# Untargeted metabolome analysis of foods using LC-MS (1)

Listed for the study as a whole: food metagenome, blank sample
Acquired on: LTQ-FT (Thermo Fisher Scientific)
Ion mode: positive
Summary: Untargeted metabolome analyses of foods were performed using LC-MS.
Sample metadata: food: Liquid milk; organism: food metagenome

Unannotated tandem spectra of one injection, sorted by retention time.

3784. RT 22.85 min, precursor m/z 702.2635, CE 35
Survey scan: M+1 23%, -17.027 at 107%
633.240:999 315.449:884 490.115:574

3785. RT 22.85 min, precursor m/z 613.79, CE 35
187.578:999 537.948:944 521.769:603 554.817:540

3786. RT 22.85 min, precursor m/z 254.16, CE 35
195.154:999 194.155:722 237.155:618 208.905:95 218.017:43 235.843:40 230.766:35 212.939:35 220.117:32 223.971:21

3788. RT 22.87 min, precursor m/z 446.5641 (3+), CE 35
488.379:999 425.786:556 412.090:321 417.044:219 309.682:218 489.534:217 544.479:189 376.318:185 244.875:183 435.433:166

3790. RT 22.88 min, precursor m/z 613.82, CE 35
450.931:999

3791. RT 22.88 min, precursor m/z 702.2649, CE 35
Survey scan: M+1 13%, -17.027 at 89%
684.293:999 663.715:700 562.085:203 658.878:202

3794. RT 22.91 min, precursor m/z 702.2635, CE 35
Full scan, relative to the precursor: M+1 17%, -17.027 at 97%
509.826:999 660.592:862 658.115:847 327.362:725 642.222:712 552.952:688 274.845:671 503.971:633 243.139:616 639.241:446

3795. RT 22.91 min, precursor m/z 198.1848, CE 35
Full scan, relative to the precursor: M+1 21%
82.907:999 121.034:996 92.979:467 85.991:213 180.119:209 68.967:133 171.035:77 79.083:69 106.964:69 135.135:61

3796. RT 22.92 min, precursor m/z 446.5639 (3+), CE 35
488.458:999 425.966:792 376.377:383 535.666:272 601.160:256 587.395:186 411.905:120 417.218:111 377.178:99 489.391:98

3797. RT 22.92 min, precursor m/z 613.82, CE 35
424.848:999 368.292:617 484.455:384 450.707:378 337.062:122 432.805:121

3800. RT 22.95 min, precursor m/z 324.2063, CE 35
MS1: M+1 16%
269.162:999 268.104:256 288.921:120 270.943:58 288.211:40 314.903:29 283.070:25 163.067:21 242.801:18 212.098:14

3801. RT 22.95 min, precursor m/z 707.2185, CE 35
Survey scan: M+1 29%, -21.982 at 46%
365.388:999 366.434:675 578.493:261 610.146:127 661.986:74 569.401:62

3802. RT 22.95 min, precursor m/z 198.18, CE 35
96.909:999 180.120:996 82.947:773 162.967:619 93.003:566 114.084:446 95.014:427 107.004:381 156.874:341 120.966:303

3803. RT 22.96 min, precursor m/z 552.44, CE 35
470.183:999 535.304:343

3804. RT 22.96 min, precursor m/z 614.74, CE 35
604.659:999 337.158:990 598.226:667 595.678:598 456.118:343

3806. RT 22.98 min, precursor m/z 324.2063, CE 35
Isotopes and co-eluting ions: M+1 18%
269.179:999 268.189:310 288.847:264 270.941:55 307.102:41 162.914:36 144.852:35 212.223:29 213.238:24 252.907:21

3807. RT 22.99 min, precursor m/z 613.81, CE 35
535.327:999 567.099:783 586.211:475

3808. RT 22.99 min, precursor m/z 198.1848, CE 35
96.983:999 113.978:836 82.915:659 180.053:639 156.189:461 94.911:323 121.111:322 100.094:273 128.029:249 156.890:225

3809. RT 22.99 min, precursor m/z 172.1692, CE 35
130.948:999 153.924:330 112.882:125

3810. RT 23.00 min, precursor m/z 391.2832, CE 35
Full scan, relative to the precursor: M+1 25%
150.086:999 261.188:920 148.983:731 279.219:680 166.874:661 356.101:459 383.327:414 280.210:412 386.373:363 349.054:247

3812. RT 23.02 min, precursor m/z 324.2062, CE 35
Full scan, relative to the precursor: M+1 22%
268.137:999 212.198:26

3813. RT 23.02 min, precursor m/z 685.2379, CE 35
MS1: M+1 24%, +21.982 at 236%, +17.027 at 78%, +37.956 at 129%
490.766:999 554.820:619 610.694:309 386.968:296 523.552:243 340.860:163 378.083:59

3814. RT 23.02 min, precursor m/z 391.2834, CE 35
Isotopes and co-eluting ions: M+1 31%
279.936:999 150.070:847 260.075:815 149.027:649 166.937:381 279.020:367 351.016:332 328.915:269 330.981:262 373.779:226

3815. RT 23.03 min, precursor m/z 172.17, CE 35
154.127:999 148.931:316 154.903:230 102.122:51

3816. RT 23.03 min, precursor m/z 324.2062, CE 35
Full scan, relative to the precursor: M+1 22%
269.249:999 288.897:391 162.937:67 270.987:51 306.954:39 145.035:39 258.895:30 242.976:27 213.040:25 253.007:23

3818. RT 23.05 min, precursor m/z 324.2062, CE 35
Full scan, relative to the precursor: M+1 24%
268.126:999 212.071:14

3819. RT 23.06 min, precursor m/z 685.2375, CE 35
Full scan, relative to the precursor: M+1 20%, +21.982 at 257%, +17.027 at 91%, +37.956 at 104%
642.437:999 656.011:578 650.780:354 505.406:243 430.202:178 640.820:149 342.810:126

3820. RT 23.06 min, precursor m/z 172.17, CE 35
130.855:999 88.892:148 153.982:134 112.970:91 125.921:85 155.011:63 139.815:59 126.852:53 136.957:44 121.117:39

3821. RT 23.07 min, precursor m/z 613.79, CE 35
595.124:999 508.741:803 547.620:802

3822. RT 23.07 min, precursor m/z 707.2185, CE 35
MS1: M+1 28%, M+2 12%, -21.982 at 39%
365.258:999 381.115:240 365.934:106 688.146:85 647.647:68

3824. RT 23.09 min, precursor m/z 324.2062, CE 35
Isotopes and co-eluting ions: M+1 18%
268.195:999 212.158:32

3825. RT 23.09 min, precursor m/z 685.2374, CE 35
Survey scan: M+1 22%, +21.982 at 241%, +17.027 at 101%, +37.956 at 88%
636.038:999 428.932:416

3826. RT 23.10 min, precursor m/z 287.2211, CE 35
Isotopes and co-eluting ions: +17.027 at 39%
255.220:999 269.119:726 278.689:508 224.996:386 227.136:337 197.088:282 192.096:246 186.930:206 199.218:180 152.877:163

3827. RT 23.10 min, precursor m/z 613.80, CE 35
315.683:999 577.732:834 451.255:351

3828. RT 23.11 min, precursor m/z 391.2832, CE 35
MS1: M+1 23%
149.132:999 280.025:729 166.887:414 373.993:236 343.929:222 361.226:180 259.913:132 340.410:129 168.015:107 213.198:87

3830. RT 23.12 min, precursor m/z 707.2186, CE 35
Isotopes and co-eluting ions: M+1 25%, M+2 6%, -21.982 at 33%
365.111:999 666.039:31 527.239:26 429.221:20

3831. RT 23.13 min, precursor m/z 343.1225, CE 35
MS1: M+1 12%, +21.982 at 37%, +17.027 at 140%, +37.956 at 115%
324.990:999 181.110:163 337.790:147 290.061:119 297.340:112 266.221:97 248.910:93 187.106:83 162.098:66 307.073:45

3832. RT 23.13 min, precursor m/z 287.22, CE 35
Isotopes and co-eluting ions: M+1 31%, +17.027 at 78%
268.985:999 249.818:386 276.170:338 270.112:241 169.078:232 255.001:219 225.180:208 124.859:189 278.074:187 188.927:167

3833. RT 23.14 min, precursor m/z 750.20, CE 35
569.917:999 292.065:466 652.541:433 494.731:280 558.516:247 472.005:213 677.951:156

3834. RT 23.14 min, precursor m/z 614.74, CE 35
566.094:999 381.058:354

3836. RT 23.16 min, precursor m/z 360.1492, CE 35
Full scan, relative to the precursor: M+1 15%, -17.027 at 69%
342.852:999 324.890:89 318.207:45 114.073:28 307.010:24

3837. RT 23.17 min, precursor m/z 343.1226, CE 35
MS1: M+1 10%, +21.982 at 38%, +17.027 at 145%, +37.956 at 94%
325.037:999 306.805:116 302.057:111 295.016:97 296.952:68 199.101:65 289.042:65 282.965:62 228.161:62 290.044:53

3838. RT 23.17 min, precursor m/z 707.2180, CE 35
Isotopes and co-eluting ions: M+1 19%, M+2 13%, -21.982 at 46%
365.115:999 378.269:49 687.177:33 664.663:27 670.355:17

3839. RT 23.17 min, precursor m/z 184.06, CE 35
165.962:999 142.976:14

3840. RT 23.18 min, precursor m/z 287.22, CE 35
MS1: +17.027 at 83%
269.083:999 245.229:429 225.149:362 246.044:271 255.017:257 199.186:232 278.129:223 222.991:212 189.091:196 252.196:170

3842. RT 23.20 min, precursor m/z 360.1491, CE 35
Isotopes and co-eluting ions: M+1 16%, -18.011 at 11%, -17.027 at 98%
342.843:999 342.183:280 328.963:179 297.810:135 325.047:116 279.722:94 250.195:82 323.952:73 351.105:64 264.208:41

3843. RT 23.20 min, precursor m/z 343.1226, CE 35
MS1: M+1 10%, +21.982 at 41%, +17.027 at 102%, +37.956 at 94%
324.863:999 162.895:180 180.956:65 315.841:63 258.929:40 285.168:35 245.061:23

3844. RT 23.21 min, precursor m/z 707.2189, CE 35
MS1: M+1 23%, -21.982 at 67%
365.206:999 608.743:68 672.579:58 566.448:52 397.276:43 269.269:23 515.143:16

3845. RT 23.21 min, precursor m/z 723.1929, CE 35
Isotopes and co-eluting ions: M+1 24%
674.835:999 317.317:586 381.273:101

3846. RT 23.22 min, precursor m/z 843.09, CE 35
723.162:999 744.672:448 650.865:431

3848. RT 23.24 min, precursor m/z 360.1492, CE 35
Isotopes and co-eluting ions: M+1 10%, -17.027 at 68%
342.976:999 324.910:900 298.911:250 350.758:74 114.028:58

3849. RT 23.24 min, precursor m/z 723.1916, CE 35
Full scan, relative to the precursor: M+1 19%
561.243:999 545.553:921 331.391:287

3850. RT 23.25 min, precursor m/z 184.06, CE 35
165.971:999

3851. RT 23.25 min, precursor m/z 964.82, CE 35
960.524:999

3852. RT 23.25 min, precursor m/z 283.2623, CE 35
265.206:999 148.959:223 111.044:135 135.099:128 138.969:124 227.111:110 176.975:88 185.118:88 164.869:83 225.024:74

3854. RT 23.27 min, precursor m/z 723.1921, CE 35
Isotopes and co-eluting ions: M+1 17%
381.014:999 677.196:906 633.517:229

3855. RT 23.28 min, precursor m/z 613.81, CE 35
549.239:999 582.377:760 596.005:632 433.160:377

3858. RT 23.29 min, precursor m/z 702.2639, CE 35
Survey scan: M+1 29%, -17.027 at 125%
466.354:999 481.105:561 574.057:485 655.999:211

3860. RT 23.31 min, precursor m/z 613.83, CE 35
557.928:999 498.652:639 553.877:585

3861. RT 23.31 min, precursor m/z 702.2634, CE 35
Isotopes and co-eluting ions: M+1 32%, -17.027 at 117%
666.412:999 683.886:858 684.786:448 648.057:404

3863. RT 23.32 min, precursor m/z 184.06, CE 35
165.976:999 142.893:11

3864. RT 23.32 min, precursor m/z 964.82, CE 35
793.638:999 553.149:442

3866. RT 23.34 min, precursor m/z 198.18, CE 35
162.813:999 180.181:659 128.145:532 68.971:519 122.993:461 181.142:398 152.111:395 79.038:239 70.936:195 81.995:178

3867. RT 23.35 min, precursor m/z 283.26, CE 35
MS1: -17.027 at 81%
265.269:999 150.900:148 206.986:82 241.269:74 135.042:63 143.114:49 252.719:29 121.073:28 181.047:27 223.280:23

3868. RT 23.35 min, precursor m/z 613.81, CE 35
356.240:999 271.195:518

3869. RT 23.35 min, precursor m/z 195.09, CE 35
137.939:999 133.008:106 177.061:87 153.886:61 88.994:60 106.902:38 173.918:27 138.927:20 150.958:16 123.005:15

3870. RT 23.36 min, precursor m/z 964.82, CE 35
897.257:999 906.934:861 928.942:859 374.839:721

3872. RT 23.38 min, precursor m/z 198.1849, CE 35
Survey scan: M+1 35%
180.015:999 83.000:625 120.846:419 81.085:376 72.029:342 128.132:291 107.063:270 97.070:231 163.012:228 85.950:211

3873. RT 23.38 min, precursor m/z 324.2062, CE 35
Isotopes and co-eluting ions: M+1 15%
269.122:999 288.796:332 268.137:207 307.063:170 271.040:54 162.958:45 279.327:31 258.770:28 247.060:24 225.106:21

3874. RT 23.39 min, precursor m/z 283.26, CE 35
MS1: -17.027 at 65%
265.188:999 247.279:298 205.101:268 163.023:201 169.030:179 256.153:156 237.155:147 111.008:145 149.097:114 153.030:104

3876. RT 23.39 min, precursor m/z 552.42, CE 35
444.889:999 478.677:725 489.255:429 343.284:261 533.945:219 453.480:218 498.115:176

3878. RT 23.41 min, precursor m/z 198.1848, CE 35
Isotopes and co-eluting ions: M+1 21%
180.009:999 96.905:868 82.965:555 106.981:487 163.012:438 114.015:430 120.995:391 93.053:222 123.082:183 100.007:153

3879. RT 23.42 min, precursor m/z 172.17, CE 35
130.787:999 130.012:279 125.744:151

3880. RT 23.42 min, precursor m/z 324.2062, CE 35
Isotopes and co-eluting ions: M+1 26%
269.151:999 288.817:261 268.188:226 306.901:54 213.051:43 162.937:36 212.117:31 271.082:25 145.082:21 253.064:17

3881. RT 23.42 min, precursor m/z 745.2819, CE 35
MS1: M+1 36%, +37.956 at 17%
220.769:999 726.506:440 438.252:190

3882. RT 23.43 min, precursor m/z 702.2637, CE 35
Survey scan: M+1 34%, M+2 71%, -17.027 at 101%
533.281:999

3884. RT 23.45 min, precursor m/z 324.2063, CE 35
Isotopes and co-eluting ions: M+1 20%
268.195:999 212.197:13

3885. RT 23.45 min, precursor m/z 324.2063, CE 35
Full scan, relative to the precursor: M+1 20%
269.247:999 288.973:258 268.167:248 307.082:59 253.080:38 270.988:37 288.258:32 162.927:31 213.116:29 203.044:22

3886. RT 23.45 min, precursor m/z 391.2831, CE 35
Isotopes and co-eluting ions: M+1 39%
149.025:999 280.035:562 384.716:446 149.973:329 278.880:260 383.266:221 373.799:164 261.210:160 167.890:106 375.371:106

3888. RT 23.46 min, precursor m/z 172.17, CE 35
130.911:999 153.843:242 88.973:90 126.146:60 144.003:50 132.879:22 142.038:16

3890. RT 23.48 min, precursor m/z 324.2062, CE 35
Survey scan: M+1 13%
268.148:999 212.050:49

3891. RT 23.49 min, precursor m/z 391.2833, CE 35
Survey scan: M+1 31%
280.055:999 148.970:959 383.314:800 150.052:743 260.236:354 278.919:268 374.913:164 351.070:155 259.216:89 343.657:66

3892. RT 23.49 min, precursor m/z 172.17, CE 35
130.838:999 154.066:921 139.969:235 144.086:154 87.981:103 71.065:58 136.919:50

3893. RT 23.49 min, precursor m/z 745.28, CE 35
646.249:999

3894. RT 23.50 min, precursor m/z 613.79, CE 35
577.166:999 271.115:390 391.122:210 295.220:154 595.085:109 567.777:105 465.057:78

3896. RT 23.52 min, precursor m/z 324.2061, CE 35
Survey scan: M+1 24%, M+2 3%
268.139:999 212.111:45

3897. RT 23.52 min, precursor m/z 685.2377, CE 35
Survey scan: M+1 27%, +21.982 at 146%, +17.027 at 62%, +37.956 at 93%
487.156:999 564.134:745 565.372:395 221.190:305 587.279:300 430.126:293

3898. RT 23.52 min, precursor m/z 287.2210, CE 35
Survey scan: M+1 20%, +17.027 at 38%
269.128:999 245.980:101 174.899:74 278.233:74 189.088:66 245.039:64 154.092:49 252.086:48 266.765:46 186.958:46

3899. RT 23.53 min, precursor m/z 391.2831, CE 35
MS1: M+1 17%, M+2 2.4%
148.949:999 383.400:930 278.988:349 376.259:243 280.011:222 386.115:180 149.808:175 348.109:149 260.179:148 261.910:146

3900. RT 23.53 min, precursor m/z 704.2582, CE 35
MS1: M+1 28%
412.484:999 685.671:704 587.428:567 395.028:541 558.025:314

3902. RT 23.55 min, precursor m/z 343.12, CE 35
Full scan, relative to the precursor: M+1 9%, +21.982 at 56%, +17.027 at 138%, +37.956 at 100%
324.815:999 299.744:298 307.089:223 270.825:187 243.182:181 340.037:120 284.051:113 268.817:80 140.933:70 256.252:67

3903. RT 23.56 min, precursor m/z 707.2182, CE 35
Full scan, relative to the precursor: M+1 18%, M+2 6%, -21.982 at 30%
365.222:999 568.914:115 651.329:60 466.226:24

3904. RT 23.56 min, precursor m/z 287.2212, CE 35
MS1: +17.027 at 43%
269.101:999 251.835:147 191.078:115 187.107:103 199.253:86 155.027:79 225.187:52 219.177:34 257.088:27 82.969:27

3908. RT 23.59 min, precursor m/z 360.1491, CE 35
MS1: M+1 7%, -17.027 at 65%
342.903:999 342.231:440 325.029:231 347.092:139 329.190:104 231.238:90 318.995:59 324.111:58 304.185:44 340.202:25

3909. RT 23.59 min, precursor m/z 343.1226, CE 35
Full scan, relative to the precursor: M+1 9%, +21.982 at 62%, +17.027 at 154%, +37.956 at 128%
325.273:999 248.179:231 290.079:117 297.183:75 307.140:75 253.055:72 251.105:67 262.930:52

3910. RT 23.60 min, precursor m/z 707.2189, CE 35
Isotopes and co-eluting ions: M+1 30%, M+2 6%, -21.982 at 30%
365.280:999 616.044:112 609.278:80 689.051:65 607.113:28 368.926:23 515.267:22

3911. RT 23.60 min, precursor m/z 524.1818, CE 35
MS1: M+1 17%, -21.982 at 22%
507.692:999 167.007:848 484.282:478 162.897:469 342.963:455 301.707:355 324.917:256

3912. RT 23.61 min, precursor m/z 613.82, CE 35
510.138:999 432.266:704 358.206:686 564.413:581

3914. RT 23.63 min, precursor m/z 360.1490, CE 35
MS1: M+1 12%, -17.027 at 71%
230.932:999 342.099:803 343.040:691 324.702:507 181.045:284

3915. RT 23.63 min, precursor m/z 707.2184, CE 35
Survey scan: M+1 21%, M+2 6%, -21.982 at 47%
365.211:999 670.990:115 619.898:69 200.095:54
